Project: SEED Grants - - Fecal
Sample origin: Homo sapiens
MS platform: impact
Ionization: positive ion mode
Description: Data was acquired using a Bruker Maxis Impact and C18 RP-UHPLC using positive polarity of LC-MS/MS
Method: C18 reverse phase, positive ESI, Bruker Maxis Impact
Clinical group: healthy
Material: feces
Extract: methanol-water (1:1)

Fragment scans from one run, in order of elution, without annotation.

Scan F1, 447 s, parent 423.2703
134.991; 11,
153.002; 46,
162.987; 33,
180.999; 100,
182.002; 5,
199.010; 15,
237.063; 5

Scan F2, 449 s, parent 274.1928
145.025; 17,
154.949; 14,
161.073; 38,
163.035; 35,
174.956; 18,
181.046; 22,
183.086; 27,
189.054; 16,
192.967; 44,
200.993; 16,
207.064; 48,
208.962; 15,
210.978; 73,
226.974; 22,
228.989; 100,
233.081; 30,
239.046; 13,
244.985; 15,
251.092; 36,
257.060; 29,
267.042; 18,
274.193; 43

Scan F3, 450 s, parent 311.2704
105.039; 23,
109.107; 6,
137.068; 5,
149.066; 60,
159.005; 5,
197.023; 5,
311.270; 100

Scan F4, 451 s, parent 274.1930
100.996; 15,
119.009; 13,
126.048; 9,
137.018; 14,
139.059; 21,
145.024; 20,
148.064; 14,
161.073; 63,
163.036; 62,
174.955; 8,
181.047; 36,
183.086; 59,
189.051; 22,
192.967; 8,
207.063; 100,
210.978; 12,
225.074; 19,
228.990; 25,
233.082; 44,
251.091; 65,
252.093; 7,
274.194; 68

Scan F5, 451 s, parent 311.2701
83.090; 4,
93.074; 5,
105.040; 20,
145.110; 5,
149.045; 5,
149.066; 37,
163.036; 5,
311.270; 100

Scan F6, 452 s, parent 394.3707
71.089; 19,
85.105; 32,
89.064; 100,
127.154; 10,
133.093; 84,
151.104; 35,
177.121; 9,
183.219; 12,
195.131; 98,
230.167; 12,
377.348; 11,
391.763; 13,
392.273; 9

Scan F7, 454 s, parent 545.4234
337.120; 1,
487.384; 1,
503.348; 1,
543.410; 2,
545.424; 100

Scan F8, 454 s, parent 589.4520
531.405; 1,
547.375; 1,
587.435; 3,
589.452; 100

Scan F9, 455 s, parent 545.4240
487.383; 1,
503.345; 1,
543.408; 3,
545.424; 100

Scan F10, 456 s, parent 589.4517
547.377; 1,
551.358; 1,
587.436; 3,
589.452; 100

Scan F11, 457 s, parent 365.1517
163.036; 9,
207.065; 7,
233.073; 6,
245.081; 6,
277.113; 10,
294.298; 8,
340.737; 5,
362.256; 8,
362.756; 12,
363.243; 7,
365.153; 100

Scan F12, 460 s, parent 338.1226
109.106; 15,
207.062; 26,
251.088; 20,
277.107; 20,
318.218; 16,
338.122; 100
